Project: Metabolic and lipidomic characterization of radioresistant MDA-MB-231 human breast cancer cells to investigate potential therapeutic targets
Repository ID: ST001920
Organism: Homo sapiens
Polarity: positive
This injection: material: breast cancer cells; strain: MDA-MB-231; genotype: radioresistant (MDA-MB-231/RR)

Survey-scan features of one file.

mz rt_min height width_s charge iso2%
772.7 0.31 2.2e4 5 - -
616.9 0.31 2.1e4 7 - -
812.1 0.31 2.0e4 2 - -
579.0 0.31 4.4e4 4 1 -
733.5 0.31 3.5e4 8 - -
576.3 0.31 3.3e4 2 - -
768.4 0.31 3.2e4 5 - -
703.5 0.31 2.7e4 8 - -
562.7 0.31 2.6e4 2 1 -
564.2 0.31 2.6e4 8 - -
642.5 0.31 2.4e4 5 - -
811.6 0.31 2.3e4 7 - -
1039.1 0.31 2.2e4 5 - -
746.5 0.31 3.5e4 3 - -
607.7 0.31 2.6e4 7 - -
986.3 0.31 2.5e4 6 - -
763.1 0.31 2.5e4 5 1 -
815.2 0.31 2.9e4 12 - -
826.2 0.31 2.2e4 4 - -
730.4 0.31 2.2e4 4 - -
1071.8 0.31 2.1e4 4 - -
504.8 0.31 2.1e4 2 - -
772.6 0.31 2.0e4 3 - -
778.5 0.31 2.0e4 1 - -
611.3 0.31 4.1e4 4 - -
625.5 0.31 2.6e4 7 - -
641.2 0.31 2.6e4 1 - -
704.5 0.31 2.6e4 11 - -
824.1 0.31 2.5e4 13 - -
575.8 0.31 2.4e4 2 - -
792.3 0.31 2.1e4 5 - -
597.0 0.31 2.0e4 2 - -
784.6 0.32 3.9e4 7 - -
594.3 0.32 3.5e4 2 - -
782.6 0.32 3.2e4 5 - -
579.8 0.32 2.4e4 8 - -
639.2 0.32 2.4e4 11 - -
684.1 0.32 2.3e4 7 - -
640.6 0.32 2.2e4 3 - -
639.9 0.32 2.1e4 5 - -
532.2 0.32 4.0e4 8 - -
810.7 0.32 2.7e4 3 - -
485.0 0.32 2.6e4 6 - -
1168.2 0.32 2.1e4 4 1 -
508.7 0.32 4.0e4 4 - -
1036.7 0.32 3.6e4 13 - -
626.9 0.32 3.5e4 4 - -
576.8 0.32 3.5e4 16 - -
1036.3 0.32 2.7e4 7 - -
1155.9 0.32 2.3e4 1 - -
504.6 0.32 2.3e4 6 - -
825.6 0.32 2.1e4 11 - -
1014.2 0.32 3.9e4 11 - -
596.0 0.32 2.5e4 6 - -
598.6 0.32 2.2e4 17 - -
774.8 0.32 3.1e4 4 - -
791.1 0.32 2.2e4 8 - -
565.1 0.32 2.1e4 4 - -
565.2 0.32 2.1e4 5 - -
1009.6 0.33 4.5e4 4 - -
817.0 0.33 3.9e4 31 - -
622.6 0.33 2.6e4 4 - -
1033.9 0.33 2.3e4 2 - -
614.3 0.33 2.2e4 4 - -
773.7 0.33 2.2e4 19 - -
766.2 0.33 2.2e4 3 1 -
851.4 0.33 2.0e4 2 - -
835.7 0.33 2.0e4 5 1 -
692.2 0.33 2.0e4 2 - -
1168.8 0.33 2.0e4 1 1 -
563.4 0.33 4.4e4 1 1 -
774.6 0.33 3.5e4 2 - -
735.5 0.33 2.2e4 2 - -
984.6 0.33 2.0e4 1 - -
816.6 0.33 3.6e4 8 - -
733.6 0.33 3.4e4 7 - -
584.7 0.33 2.6e4 3 - -
1096.3 0.33 2.3e4 1 - -
810.8 0.33 2.2e4 1 - -
597.9 0.33 2.1e4 6 - -
642.1 0.33 2.0e4 1 - -
508.6 0.33 3.5e4 6 - -
1035.7 0.33 3.3e4 3 1 -
814.5 0.33 3.1e4 6 - -
793.4 0.33 2.0e4 3 - -
833.0 0.34 2.9e4 2 - -
813.5 0.34 2.9e4 8 - -
808.4 0.34 2.8e4 3 1 -
810.1 0.34 2.5e4 3 - -
585.1 0.34 3.9e4 10 - -
585.1 0.34 3.7e4 9 - -
759.1 0.34 2.7e4 1 - -
640.8 0.34 2.2e4 3 - -
624.9 0.34 3.5e4 9 - -
820.9 0.34 3.2e4 4 1 -
626.4 0.34 2.7e4 4 - -
718.4 0.34 2.5e4 7 - -
836.1 0.34 2.3e4 1 1 -
562.7 0.34 2.1e4 1 - -
1008.2 0.34 2.0e4 8 - -
593.3 0.34 4.0e4 2 - -
578.3 0.34 4.0e4 7 - -
1034.2 0.34 3.3e4 2 - -
564.3 0.34 2.9e4 4 - -
1036.3 0.34 2.5e4 9 - -
780.7 0.34 2.4e4 3 - -
796.3 0.34 2.4e4 18 - -
752.5 0.34 2.3e4 4 - -
828.3 0.34 2.2e4 2 - -
730.5 0.34 2.2e4 8 - -
821.0 0.35 2.9e4 1 1 -
798.4 0.35 2.7e4 4 - -
797.0 0.35 2.2e4 2 - -
825.8 0.35 2.2e4 7 - -
721.0 0.35 2.2e4 4 - -
1010.2 0.35 4.1e4 1 - -
614.9 0.35 3.4e4 9 - -
816.0 0.35 3.3e4 14 - -
562.8 0.35 3.2e4 3 - -
611.9 0.35 3.0e4 1 - -
484.6 0.35 2.0e4 2 - -
804.7 0.35 4.3e4 4 - -
799.3 0.35 3.5e4 7 - -
734.3 0.35 2.7e4 3 - -
772.7 0.35 2.5e4 5 - -
984.8 0.35 2.4e4 3 - -
778.2 0.35 2.1e4 2 - -
613.0 0.35 3.2e4 4 - -
768.5 0.35 2.6e4 4 - -
896.3 0.35 2.3e4 2 - -
960.0 0.35 2.1e4 1 1 -
749.0 0.35 2.1e4 2 - -
827.6 0.35 2.0e4 6 - -
804.9 0.35 4.1e4 4 - -
608.2 0.35 3.6e4 9 - -
796.7 0.35 3.1e4 6 - -
641.2 0.35 2.8e4 8 - -
607.9 0.35 2.7e4 3 - -
790.6 0.36 2.4e4 5 - -
823.7 0.36 2.4e4 3 - -
1056.3 0.36 2.1e4 1 - -
1169.5 0.36 2.0e4 2 - -
685.0 0.36 2.5e4 10 - -
775.7 0.36 2.3e4 3 - -
823.4 0.36 2.1e4 7 - -
626.9 0.36 3.7e4 8 - -
641.0 0.36 3.1e4 1 - -
1038.3 0.36 2.2e4 1 1 -
810.3 0.36 2.1e4 6 - -
768.4 0.36 2.8e4 5 - -
613.9 0.36 2.4e4 6 - -
754.5 0.36 2.2e4 8 - -
578.5 0.36 4.1e4 5 - -
762.4 0.36 3.2e4 6 - -
985.4 0.36 3.0e4 10 - -
1088.1 0.36 2.2e4 3 - -
744.7 0.36 2.2e4 2 - -
592.3 0.37 3.1e4 6 - -
684.1 0.37 2.3e4 8 - -
680.3 0.37 2.2e4 2 - -
616.2 0.37 2.0e4 6 - -
593.6 0.37 3.1e4 6 - -
748.4 0.37 2.8e4 3 - -
590.9 0.37 2.6e4 22 - -
809.0 0.37 2.4e4 1 - -
643.2 0.37 2.3e4 2 - -
746.1 0.37 2.2e4 3 - -
1042.2 0.37 2.1e4 3 1 -
1038.4 0.37 2.1e4 3 - -
775.4 0.37 3.0e4 6 - -
812.7 0.37 2.4e4 6 - -
679.9 0.37 2.0e4 9 - -
732.9 0.37 4.3e4 2 - -
790.2 0.37 3.5e4 8 - -
611.6 0.37 3.5e4 2 - -
821.2 0.37 3.1e4 4 - -
798.3 0.37 3.1e4 2 - -
531.9 0.37 2.8e4 4 - -
822.8 0.37 2.6e4 8 - -
844.2 0.37 2.3e4 2 - -
566.9 0.37 2.3e4 1 - -
670.5 0.37 2.2e4 1 - -
734.6 0.37 3.1e4 5 - -
607.6 0.37 2.6e4 3 - -
930.2 0.37 2.4e4 1 - -
630.9 0.37 2.3e4 9 - -
504.6 0.37 2.3e4 6 - -
609.8 0.38 3.8e4 9 - -
800.0 0.38 3.7e4 3 - -
799.0 0.38 2.9e4 3 - -
827.2 0.38 2.4e4 2 1 -
748.5 0.38 2.4e4 3 - -
598.8 0.38 2.3e4 5 - -
769.5 0.38 2.3e4 6 - -
758.4 0.38 4.0e4 3 - -
775.1 0.38 3.2e4 5 - -
590.6 0.38 2.7e4 11 - -
823.3 0.38 2.6e4 15 - -
616.7 0.38 2.5e4 13 - -
896.6 0.38 2.5e4 4 - -
896.2 0.38 2.3e4 1 - -
1044.0 0.38 2.3e4 5 - -
791.2 0.38 2.1e4 4 - -
762.2 0.38 4.2e4 8 - -
532.1 0.38 3.2e4 4 - -
789.8 0.38 2.8e4 4 - -
747.7 0.38 2.4e4 4 - -
782.8 0.38 2.2e4 5 - -
809.1 0.38 2.1e4 9 - -
608.5 0.38 3.9e4 6 - -
703.8 0.38 2.2e4 2 - -
777.2 0.38 2.1e4 2 - -
624.9 0.38 3.4e4 4 - -
820.7 0.38 3.4e4 8 - -
769.3 0.38 2.6e4 6 - -
642.5 0.38 2.2e4 4 - -
718.6 0.38 2.1e4 3 - -
719.9 0.38 2.1e4 1 - -
831.1 0.38 2.0e4 2 - -
817.0 0.39 4.3e4 8 - -
759.0 0.39 4.0e4 6 - -
732.2 0.39 3.3e4 1 - -
833.0 0.39 3.1e4 3 - -
782.5 0.39 3.1e4 5 1 -
744.4 0.39 3.0e4 3 - -
622.9 0.39 2.5e4 5 - -
625.9 0.39 2.4e4 2 - -
706.5 0.39 2.4e4 7 - -
897.2 0.39 2.2e4 5 - -
1035.5 0.39 2.5e4 2 - -
627.7 0.39 2.2e4 3 - -
773.3 0.39 2.1e4 3 - -
809.5 0.39 2.1e4 4 - -
583.0 0.39 2.0e4 3 - -
823.6 0.39 2.6e4 1 - -
1041.3 0.39 2.4e4 3 - -
584.1 0.39 2.0e4 1 - -
576.8 0.39 4.1e4 8 - -
986.1 0.39 3.2e4 11 - -
735.4 0.39 2.7e4 4 - -
703.5 0.39 2.6e4 7 - -
783.5 0.39 2.5e4 10 - -
825.0 0.39 2.4e4 14 - -
824.7 0.39 2.4e4 11 - -
719.5 0.39 2.2e4 6 - -
628.4 0.39 2.2e4 7 - -
943.9 0.39 2.0e4 2 1 -
617.2 0.39 2.4e4 5 1 -
894.7 0.39 2.2e4 7 - -
1037.1 0.39 2.0e4 3 1 -
704.6 0.40 2.9e4 2 - -
733.9 0.40 2.8e4 2 - -
775.0 0.40 2.7e4 5 - -
986.5 0.40 2.7e4 5 - -
831.8 0.40 2.7e4 2 - -
1034.8 0.40 2.5e4 8 - -
985.0 0.40 3.2e4 2 - -
508.7 0.40 2.7e4 3 - -
719.9 0.40 2.6e4 1 - -
795.5 0.40 2.6e4 8 - -
784.7 0.40 4.1e4 5 - -
610.2 0.40 4.1e4 10 - -
808.5 0.40 3.8e4 3 - -
577.0 0.40 3.6e4 21 - -
1037.4 0.40 2.5e4 17 - -
734.8 0.40 2.3e4 1 - -
813.5 0.40 2.2e4 4 - -
777.0 0.40 2.0e4 2 - -
532.2 0.40 3.0e4 3 - -
1034.4 0.40 3.0e4 3 - -
829.7 0.40 2.8e4 3 - -
537.2 0.40 2.4e4 5 - -
826.3 0.40 2.3e4 8 - -
763.4 0.40 2.2e4 10 1 -
1008.9 0.40 3.6e4 3 - -
821.1 0.40 3.1e4 1 - -
611.7 0.40 2.6e4 2 - -
768.8 0.40 2.5e4 1 - -
797.8 0.40 2.4e4 5 - -
896.0 0.41 4.0e4 7 - -
822.7 0.41 3.0e4 1 - -
564.1 0.41 2.8e4 7 - -
744.5 0.41 2.4e4 3 - -
623.9 0.41 2.3e4 4 - -
785.3 0.41 3.8e4 8 - -
612.0 0.41 2.9e4 9 - -
790.8 0.41 2.6e4 5 - -
718.5 0.41 2.1e4 3 - -
780.4 0.41 2.1e4 8 - -
819.9 0.41 4.4e4 3 - -
805.5 0.41 4.0e4 2 - -
772.5 0.41 2.5e4 7 - -
810.5 0.41 2.5e4 8 - -
1040.4 0.41 2.3e4 6 - -
707.5 0.41 2.1e4 3 - -
774.6 0.41 3.0e4 6 - -
600.8 0.41 2.2e4 6 - -
639.0 0.41 2.2e4 5 - -
750.4 0.41 2.0e4 2 - -
816.2 0.41 3.3e4 3 - -
734.6 0.41 3.2e4 5 - -
585.3 0.41 2.7e4 3 - -
944.2 0.41 2.6e4 2 - -
706.5 0.41 2.5e4 6 - -
1168.2 0.41 2.2e4 6 - -
1042.0 0.42 2.5e4 2 - -
791.3 0.42 2.4e4 4 - -
613.4 0.42 2.2e4 1 - -
795.1 0.42 2.2e4 1 - -
608.7 0.42 4.3e4 9 - -
746.4 0.42 4.3e4 2 - -
576.2 0.42 3.3e4 2 - -
1027.6 0.42 2.1e4 1 - -
815.2 0.42 3.2e4 2 - -
687.3 0.42 2.0e4 8 - -
579.1 0.42 3.8e4 1 - -
718.6 0.42 3.4e4 1 - -
776.0 0.42 2.8e4 5 - -
611.4 0.42 2.7e4 1 - -
564.7 0.42 2.6e4 3 - -
598.9 0.42 2.5e4 6 - -
522.5 0.42 2.3e4 9 - -
735.4 0.42 2.0e4 7 - -
825.2 0.43 2.5e4 3 - -
1035.5 0.43 2.8e4 5 - -
626.1 0.43 2.6e4 7 - -
590.9 0.43 2.6e4 2 - -
522.7 0.43 2.4e4 17 - -
631.1 0.43 2.2e4 4 - -
813.1 0.43 2.2e4 4 - -
643.4 0.43 2.2e4 6 - -
1029.2 0.43 2.0e4 2 - -
592.6 0.43 4.4e4 9 - -
746.5 0.43 3.5e4 2 1 -
799.9 0.43 3.2e4 1 - -
684.1 0.43 2.5e4 1 - -
608.1 0.43 3.3e4 7 - -
685.1 0.43 3.1e4 6 - -
615.1 0.43 2.5e4 11 - -
1037.7 0.43 2.3e4 5 - -
1033.2 0.43 2.0e4 3 - -
734.5 0.44 3.1e4 4 - -
1168.3 0.44 2.7e4 5 - -
607.1 0.44 2.6e4 2 - -
596.6 0.44 2.6e4 3 - -
504.7 0.44 2.4e4 6 - -
835.0 0.44 2.4e4 3 - -
821.3 0.44 2.3e4 2 - -
776.8 0.44 2.4e4 12 - -
537.2 0.44 2.3e4 2 - -
480.6 0.44 2.3e4 5 - -
485.2 0.44 2.2e4 1 - -
1036.8 0.44 3.4e4 5 - -
703.5 0.44 2.8e4 6 - -
791.5 0.44 2.5e4 4 - -
1015.2 0.44 2.3e4 5 1 -
806.6 0.44 2.3e4 3 - -
959.6 0.44 2.2e4 2 - -
783.9 0.44 2.1e4 1 - -
1040.7 0.44 2.1e4 2 - -
799.9 0.44 4.4e4 3 - -
820.9 0.44 3.3e4 4 - -
810.8 0.44 2.6e4 8 - -
703.2 0.44 2.4e4 4 - -
794.5 0.44 2.3e4 8 - -
756.5 0.44 2.2e4 6 - -
480.7 0.44 2.1e4 7 - -
794.6 0.44 2.1e4 9 - -
895.6 0.44 3.3e4 18 - -
625.1 0.44 2.9e4 9 - -
835.8 0.44 2.3e4 2 - -
849.9 0.45 2.9e4 2 - -
1035.0 0.45 2.5e4 10 - -
631.0 0.45 2.2e4 3 - -
580.8 0.45 2.0e4 7 - -
797.6 0.45 2.8e4 19 - -
615.1 0.45 2.8e4 6 1 -
808.5 0.45 2.7e4 5 - -
895.1 0.45 2.6e4 5 - -
1041.0 0.45 2.3e4 3 - -
1034.0 0.45 2.0e4 3 - -
639.8 0.45 2.0e4 1 - -
774.4 0.45 2.6e4 9 - -
564.2 0.45 2.5e4 8 - -
806.0 0.45 2.4e4 9 - -
778.3 0.45 2.1e4 6 - -
642.1 0.45 2.1e4 4 - -
827.2 0.45 2.1e4 7 - -
987.2 0.45 3.0e4 3 - -
721.4 0.45 2.7e4 3 - -
1088.4 0.45 2.2e4 2 - -
608.8 0.45 4.2e4 9 - -
508.7 0.45 3.0e4 2 - -
532.2 0.46 3.4e4 2 - -
831.4 0.46 2.9e4 4 - -
643.3 0.46 2.2e4 4 - -
586.0 0.46 2.2e4 11 - -
1053.6 0.46 2.2e4 1 - -
687.6 0.46 2.2e4 8 - -
985.3 0.46 3.3e4 7 - -
